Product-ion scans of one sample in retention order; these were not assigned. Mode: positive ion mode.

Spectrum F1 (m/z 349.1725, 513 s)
[133.0841] 615
[151.0978] 731
[268.1458] 1000
[347.1787] 846

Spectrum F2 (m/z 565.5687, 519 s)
[123.1173] 43
[173.0786] 54
[184.8868] 39
[215.1432] 46
[251.2365] 37
[260.9923] 37
[281.2939] 157
[282.2809] 542
[283.2864] 219
[295.1482] 46
[299.3018] 62
[309.3336] 128
[310.3113] 491
[311.3199] 226
[327.3347] 120
[328.3348] 77
[330.9931] 54
[345.7584] 66
[347.0422] 56
[365.1760] 48
[427.0329] 39
[494.9846] 43
[496.3185] 43
[525.3425] 50
[562.4499] 46
[563.4272] 39
[563.5852] 43
[565.5704] 1000

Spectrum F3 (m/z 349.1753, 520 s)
[151.0951] 308
[199.1548] 262
[247.0645] 277
[270.2468] 292
[347.1728] 1000

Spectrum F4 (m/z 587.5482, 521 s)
[80.9444] 91
[101.0569] 49
[135.1183] 68
[143.0722] 57
[168.0344] 57
[190.9008] 55
[193.0344] 57
[224.1350] 57
[226.9045] 47
[248.8906] 65
[249.0823] 60
[253.1377] 42
[267.9398] 49
[294.1129] 47
[352.3225] 52
[424.3841] 47
[471.0043] 70
[476.0219] 57
[500.6653] 60
[521.7236] 73
[539.3885] 55
[543.5308] 47
[545.3513] 49
[584.4772] 78
[585.3953] 55
[585.4736] 117
[586.0449] 78
[587.5529] 1000

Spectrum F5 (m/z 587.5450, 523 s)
[190.9120] 36
[193.1245] 42
[242.8439] 36
[247.9323] 58
[276.9040] 36
[278.8251] 42
[293.9484] 62
[310.2605] 46
[316.9966] 36
[354.8588] 34
[360.8747] 32
[362.9873] 42
[365.1096] 38
[375.1518] 54
[395.3562] 76
[407.2016] 52
[423.3102] 44
[423.3668] 34
[424.3672] 36
[443.2950] 52
[444.7222] 34
[506.6669] 38
[544.9656] 38
[553.4689] 86
[567.9235] 38
[585.4713] 62
[586.0262] 34
[587.5463] 1000

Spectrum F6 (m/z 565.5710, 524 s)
[90.9761] 23
[203.0556] 25
[281.2943] 79
[282.2827] 376
[283.2795] 115
[299.3088] 141
[300.3008] 39
[309.3276] 137
[310.3123] 440
[310.3784] 20
[311.3165] 161
[327.3373] 104
[328.3425] 28
[438.3064] 18
[531.0045] 19
[563.3898] 24
[563.5385] 32
[565.5684] 1000

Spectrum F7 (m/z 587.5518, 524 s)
[80.9483] 136
[140.8985] 68
[209.1491] 63
[249.0704] 47
[304.8294] 60
[305.2696] 60
[316.8544] 42
[394.2269] 60
[423.3612] 76
[558.0037] 65
[559.0121] 55
[567.8674] 50
[585.3266] 65
[585.4821] 89
[586.0366] 44
[587.5458] 1000

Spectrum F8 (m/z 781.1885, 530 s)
[129.9827] 42
[174.0237] 42
[175.1339] 40
[192.0751] 40
[196.9078] 50
[223.0583] 44
[224.0615] 81
[224.9434] 46
[227.0413] 50
[251.2364] 40
[285.8341] 48
[287.0095] 46
[299.0622] 40
[300.0597] 42
[301.0545] 40
[341.0329] 63
[359.0233] 71
[361.0178] 60
[363.2985] 63
[371.1022] 40
[377.3566] 48
[402.7327] 62
[403.7431] 63
[442.6963] 65
[446.8981] 54
[613.3095] 52
[672.8776] 42
[781.1869] 1000

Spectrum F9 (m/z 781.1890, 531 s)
[177.0662] 117
[184.8878] 79
[222.1076] 72
[224.0695] 62
[284.8112] 69
[287.0117] 69
[299.0600] 113
[300.0603] 113
[300.0869] 113
[355.0683] 89
[358.0721] 113
[359.0756] 86
[360.0428] 155
[371.1049] 96
[373.0855] 110
[382.1626] 82
[400.7449] 76
[443.1607] 62
[445.1163] 82
[446.1242] 69
[504.7072] 76
[505.1023] 65
[609.0839] 65
[609.3010] 69
[721.5886] 69
[742.1947] 72
[778.2317] 107
[781.1865] 1000

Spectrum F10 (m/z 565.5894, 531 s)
[165.0725] 60
[281.2965] 127
[282.2778] 1000
[283.2828] 58
[299.3051] 143
[300.3145] 105
[309.3246] 98
[310.3087] 850
[311.3117] 206
[327.3372] 237
[369.1797] 52
[417.2069] 48
[548.5322] 55
[562.4942] 45

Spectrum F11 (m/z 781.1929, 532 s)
[162.9050] 81
[178.9018] 61
[215.1249] 61
[225.0349] 75
[250.9663] 61
[275.0744] 75
[284.8201] 64
[299.0198] 61
[299.0873] 75
[309.2792] 66
[331.1442] 69
[355.0590] 87
[372.1088] 75
[373.0952] 87
[410.1067] 84
[429.0837] 64
[445.1144] 69
[446.1226] 92
[447.1265] 78
[487.3664] 81
[504.1098] 113
[549.7433] 64
[551.3492] 90
[613.3838] 66
[621.6039] 66
[660.4442] 64
[770.4554] 64
[781.1908] 1000

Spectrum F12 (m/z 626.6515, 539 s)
[190.9035] 106
[290.9210] 50
[478.9902] 71
[541.0116] 68
[623.0320] 1000
[624.0273] 237
[625.0380] 59

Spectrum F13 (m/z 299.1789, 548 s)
[162.9100] 51
[184.8910] 84
[240.1179] 51
[241.0466] 61
[254.1001] 61
[271.1285] 51
[297.1410] 193
[297.2407] 51
[299.1823] 1000

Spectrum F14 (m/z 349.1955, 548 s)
[116.9939] 957
[151.0693] 1000
[235.0937] 913
[293.0969] 870
[347.1589] 1000

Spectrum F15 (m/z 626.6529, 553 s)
[125.9927] 50
[190.9004] 218
[204.9668] 53
[212.9127] 53
[245.9375] 71
[246.9136] 42
[287.9525] 94
[332.9329] 44
[351.2770] 47
[393.9678] 46
[477.0069] 52
[479.0049] 43
[541.0124] 138
[622.0402] 83
[623.0327] 1000
[624.0329] 487
[625.0325] 85

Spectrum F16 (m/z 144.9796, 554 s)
[121.9669] 1000
[131.9646] 197

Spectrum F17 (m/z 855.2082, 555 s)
[135.9701] 63
[175.0487] 60
[184.9180] 78
[190.9057] 56
[194.1165] 63
[223.0679] 54
[225.0432] 65
[226.0638] 56
[287.0210] 69
[295.1111] 52
[300.9831] 73
[355.0639] 82
[366.9626] 52
[430.1003] 93
[446.1125] 127
[447.1313] 95
[483.9239] 54
[520.9750] 86
[527.7510] 69
[572.1652] 71
[600.3480] 60
[643.8530] 58
[668.0001] 54
[689.0178] 91
[767.4781] 54
[817.2186] 80
[853.2282] 73
[855.2037] 1000

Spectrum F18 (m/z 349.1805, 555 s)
[80.9455] 436
[151.0784] 590
[166.0486] 692
[181.1332] 462
[185.0441] 462
[283.1879] 564
[291.2764] 718
[333.0764] 487
[347.1897] 1000

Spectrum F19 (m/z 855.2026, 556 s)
[149.0428] 83
[188.0284] 53
[190.9007] 79
[197.1603] 67
[223.0747] 65
[229.1211] 51
[268.9986] 58
[285.0130] 127
[299.0639] 76
[300.0612] 46
[329.2380] 67
[359.0281] 76
[372.1048] 69
[418.7968] 51
[429.0830] 48
[431.0842] 53
[446.1176] 139
[504.1136] 55
[511.6799] 48
[595.1611] 60
[600.6436] 48
[660.7932] 48
[677.6306] 48
[804.7684] 53
[818.7390] 51
[851.6075] 81
[853.1196] 67
[855.2036] 1000

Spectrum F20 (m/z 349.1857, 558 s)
[180.8706] 45
[182.8968] 55
[211.0754] 67
[263.1345] 52
[292.0647] 42
[305.9939] 32
[347.1390] 59
[347.1726] 67
[347.3309] 29
[349.1843] 1000

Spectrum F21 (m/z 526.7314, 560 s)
[82.9477] 91
[93.0290] 81
[162.9114] 81
[169.0744] 81
[190.9038] 1000
[190.9488] 57
[191.9008] 179
[192.9015] 71
[193.0815] 95
[208.9129] 189
[209.9112] 68
[226.9177] 64
[231.9229] 78
[264.1350] 57
[271.9094] 101
[280.0080] 71
[293.8311] 84
[333.0022] 88
[342.7809] 74
[358.8196] 54
[359.0835] 61
[361.2061] 74
[394.2450] 61
[397.2231] 105
[461.4106] 78
[525.0197] 57

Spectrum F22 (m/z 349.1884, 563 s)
[181.0494] 34
[264.1050] 36
[291.1211] 36
[330.1045] 46
[347.1547] 40
[349.1873] 1000

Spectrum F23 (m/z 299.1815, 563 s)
[90.9795] 61
[110.0630] 44
[123.0806] 72
[139.1153] 63
[154.0858] 50
[184.8913] 58
[190.0579] 66
[253.1792] 124
[283.1736] 88
[299.1817] 1000

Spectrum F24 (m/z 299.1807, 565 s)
[160.9128] 46
[177.1263] 86
[217.1092] 49
[253.1719] 143
[259.1899] 57
[297.2339] 80
[299.1847] 1000

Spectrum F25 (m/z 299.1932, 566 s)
[89.0631] 838
[99.0713] 595
[119.0779] 649
[253.1921] 432
[263.0353] 514
[297.2147] 1000

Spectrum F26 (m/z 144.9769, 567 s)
[116.9789] 69
[121.9650] 1000
[123.9645] 162
[131.9620] 87

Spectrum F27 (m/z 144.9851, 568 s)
[121.9668] 1000
[127.0766] 46
[131.9610] 117

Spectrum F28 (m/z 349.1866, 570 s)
[164.1159] 35
[210.9875] 31
[253.0983] 38
[255.1007] 38
[333.3127] 37
[347.1572] 68
[349.1819] 1000

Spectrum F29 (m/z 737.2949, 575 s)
[160.9622] 42
[173.0809] 103
[191.0941] 44
[233.1442] 47
[254.1105] 61
[257.1358] 44
[258.8912] 42
[328.9986] 71
[339.8391] 51
[345.0955] 56
[354.8969] 59
[359.1689] 54
[377.1531] 54
[403.0915] 61
[437.2101] 59
[501.2955] 49
[508.2136] 44
[511.4983] 76
[528.8220] 51
[532.8718] 44
[540.6144] 61
[569.3811] 1000
[569.7996] 42
[570.3806] 353
[610.3817] 47
[621.0019] 54
[692.9278] 54
[733.3834] 47

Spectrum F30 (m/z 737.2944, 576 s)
[80.9480] 62
[107.9681] 45
[150.0236] 47
[173.0770] 56
[206.0404] 69
[306.9750] 56
[402.7346] 45
[405.7421] 41
[457.2454] 105
[475.0162] 41
[546.8408] 51
[569.2997] 56
[569.3814] 1000
[570.3396] 92
[570.3985] 250
[571.3739] 51
[571.4105] 96
[688.7021] 69
[734.0713] 45

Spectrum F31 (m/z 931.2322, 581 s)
[123.0459] 78
[194.9711] 92
[203.0476] 65
[233.9486] 65
[265.1394] 89
[302.0615] 68
[317.8553] 85
[342.1385] 109
[342.7691] 85
[352.1398] 72
[371.0985] 75
[373.1010] 78
[385.2109] 85
[432.0866] 78
[495.2308] 89
[530.0782] 68
[539.2931] 82
[552.6926] 89
[569.3893] 96
[598.6518] 72
[706.7231] 89
[749.0851] 96
[760.2800] 72
[786.0460] 106
[886.9097] 78
[929.2263] 638
[929.3074] 75
[931.2266] 1000

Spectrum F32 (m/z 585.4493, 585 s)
[80.9475] 124
[83.0656] 64
[90.9759] 86
[99.1192] 83
[179.0952] 67
[182.0902] 61
[190.8961] 108
[191.9102] 76
[217.1111] 99
[246.9974] 108
[248.8657] 175
[300.9175] 64
[307.1606] 61
[325.1607] 86
[347.7752] 83
[358.9500] 64
[359.0566] 61
[368.8815] 67
[369.1539] 64
[370.7950] 115
[418.9926] 96
[428.9419] 61
[450.9913] 61
[459.1730] 70
[562.9539] 67
[564.4849] 70
[570.8264] 67
[585.4488] 1000

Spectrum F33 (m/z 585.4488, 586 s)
[80.9480] 179
[123.0417] 28
[127.0720] 50
[173.0819] 36
[190.8998] 35
[191.9062] 55
[233.0305] 50
[244.9243] 30
[250.0732] 31
[250.8585] 46
[276.9807] 30
[282.2905] 48
[304.1458] 33
[308.2297] 31
[312.9763] 36
[313.3008] 30
[344.7690] 45
[416.7723] 46
[418.7741] 51
[443.9680] 43
[490.3833] 41
[519.4305] 33
[530.3985] 31
[531.0275] 33
[541.0995] 41
[558.0264] 84
[582.9777] 33
[585.4493] 1000

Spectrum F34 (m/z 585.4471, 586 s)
[82.9321] 13
[82.9443] 16
[190.9007] 37
[191.9046] 15
[193.0139] 25
[200.8807] 14
[232.9039] 18
[246.8728] 20
[248.8591] 33
[258.8857] 14
[275.8676] 13
[308.9377] 16
[309.1952] 17
[335.0397] 16
[336.9016] 13
[359.1520] 13
[360.8408] 16
[369.7955] 25
[420.8853] 19
[447.0495] 22
[455.2029] 19
[502.0449] 18
[530.1565] 14
[541.1948] 16
[542.9788] 19
[563.5715] 19
[583.3922] 20
[585.4493] 1000

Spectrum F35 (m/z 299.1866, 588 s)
[127.1114] 47
[179.1458] 74
[210.8825] 64
[217.1047] 52
[231.9753] 49
[253.1776] 103
[255.2807] 49
[257.2764] 76
[272.1386] 54
[283.1613] 42
[299.1826] 1000

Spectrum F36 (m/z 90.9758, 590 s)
[88.0028] 1000

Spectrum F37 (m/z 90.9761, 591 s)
[84.9930] 1000
[88.0047] 970

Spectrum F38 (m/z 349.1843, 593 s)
[107.9614] 48
[155.0844] 43
[166.9832] 30
[191.9042] 34
[197.2279] 36
[201.0983] 71
[280.8733] 26
[284.1200] 38
[304.1720] 51
[307.1437] 41
[333.1698] 33
[346.9553] 33
[347.0865] 30
[347.1767] 97
[349.1851] 1000

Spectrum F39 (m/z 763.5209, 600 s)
[101.0718] 1000
[185.0145] 57
[271.0462] 73
[274.8261] 61
[276.9276] 51
[296.8861] 67
[299.9452] 64
[313.1837] 51
[326.8742] 70
[360.9496] 54
[457.2616] 61
[476.8947] 51
[496.1298] 57
[526.8482] 51
[526.9012] 109
[566.0962] 70
[593.0419] 73
[626.2292] 80
[662.4516] 109
[663.3178] 51
[664.4628] 64
[697.0598] 61
[706.1553] 67
[706.4916] 105
[718.1610] 67
[757.0655] 83
[759.6412] 61

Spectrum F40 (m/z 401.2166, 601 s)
[77.9335] 76
[116.9713] 97
[119.9228] 118
[129.9841] 107
[132.9795] 83
[158.0217] 107
[218.0385] 66
[226.1776] 90
[243.9595] 83
[256.0932] 86
[265.0473] 73
[265.0811] 69
[278.0909] 69
[280.0784] 69
[285.7757] 76
[318.1354] 73
[325.6520] 80
[344.6694] 69
[346.6545] 93
[352.6785] 246
[353.1587] 69
[353.1814] 80
[379.0029] 111
[389.7211] 104
[390.2213] 69
[391.2216] 93
[399.1501] 76
[399.3121] 1000

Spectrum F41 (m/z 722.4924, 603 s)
[495.2603] 109
[551.3222] 61
[552.3380] 70
[607.3903] 66
[663.4510] 159
[664.4612] 133
[685.4366] 1000
[686.4368] 244

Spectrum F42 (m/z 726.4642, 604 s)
[663.4532] 42
[685.4349] 1000
[686.4416] 542
[687.4455] 103

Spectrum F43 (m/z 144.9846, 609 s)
[121.9659] 1000
[131.9590] 154
[144.9821] 231

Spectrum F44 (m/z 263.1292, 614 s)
[107.0704] 86
[150.9460] 70
[175.1313] 86
[192.8731] 80
[212.8791] 56
[228.8941] 63
[234.9088] 76
[238.8782] 66
[242.0007] 53
[256.8864] 103
[261.1303] 1000

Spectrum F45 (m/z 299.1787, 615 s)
[90.9724] 59
[190.9042] 57
[202.1405] 81
[205.0477] 49
[229.0102] 67
[231.0990] 59
[238.1593] 62
[242.1628] 59
[253.1714] 39
[265.1456] 79
[280.2253] 44
[299.1804] 1000

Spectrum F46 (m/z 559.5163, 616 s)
[158.9662] 37
[203.1459] 39
[217.1074] 41
[218.1143] 56
[223.1308] 57
[238.9671] 35
[255.2297] 35
[265.1458] 42
[270.9670] 41
[311.1262] 39
[312.9176] 47
[324.2380] 39
[332.8593] 35
[374.2317] 42
[379.8384] 37
[391.2697] 35
[394.1649] 34
[395.0230] 34
[409.1987] 61
[489.2419] 35
[489.9717] 46
[490.9911] 41
[491.2158] 46
[495.2521] 52
[510.9654] 37
[523.0311] 42
[557.0137] 44
[559.5222] 1000

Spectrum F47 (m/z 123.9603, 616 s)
[83.0587] 1000
[107.0604] 259
[123.9642] 432

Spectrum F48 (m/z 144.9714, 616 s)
[103.9573] 46
[121.9646] 1000
[122.9688] 47
[123.9654] 73
[131.9600] 158

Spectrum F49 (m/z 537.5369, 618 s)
[177.0831] 59
[189.0551] 57
[203.0548] 74
[214.9833] 54
[254.2470] 72
[255.1579] 42
[281.3031] 136
[282.2808] 1000
[283.2744] 102
[285.1997] 42
[286.9844] 42
[299.3036] 218
[313.1397] 52
[316.1035] 45
[318.9590] 59
[323.0478] 42
[328.9703] 52
[341.0777] 57
[363.7926] 49
[370.1437] 52
[386.9906] 45
[401.2320] 54
[426.7983] 47
[450.9768] 59
[489.7857] 89
[534.4717] 57
[535.3226] 62
[537.5394] 567

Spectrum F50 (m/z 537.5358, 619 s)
[117.9596] 89
[120.9865] 49
[173.0898] 40
[181.0839] 40
[188.9098] 38
[207.0679] 47
[226.8904] 44
[233.0593] 60
[265.1039] 44
[268.8282] 38
[270.8665] 71
[281.2973] 211
[282.2804] 842
[283.2824] 298
[283.7705] 51
[299.3035] 280
[300.3141] 45
[301.3096] 78
[314.8147] 42
[366.9611] 62
[367.0298] 44
[435.0031] 42
[445.8034] 47
[484.0486] 45
[489.8044] 45
[497.1718] 42
[518.2955] 67
[537.5379] 1000

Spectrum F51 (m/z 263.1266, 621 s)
[90.9779] 65
[224.8657] 96
[228.8922] 89
[238.8805] 55
[261.1294] 1000
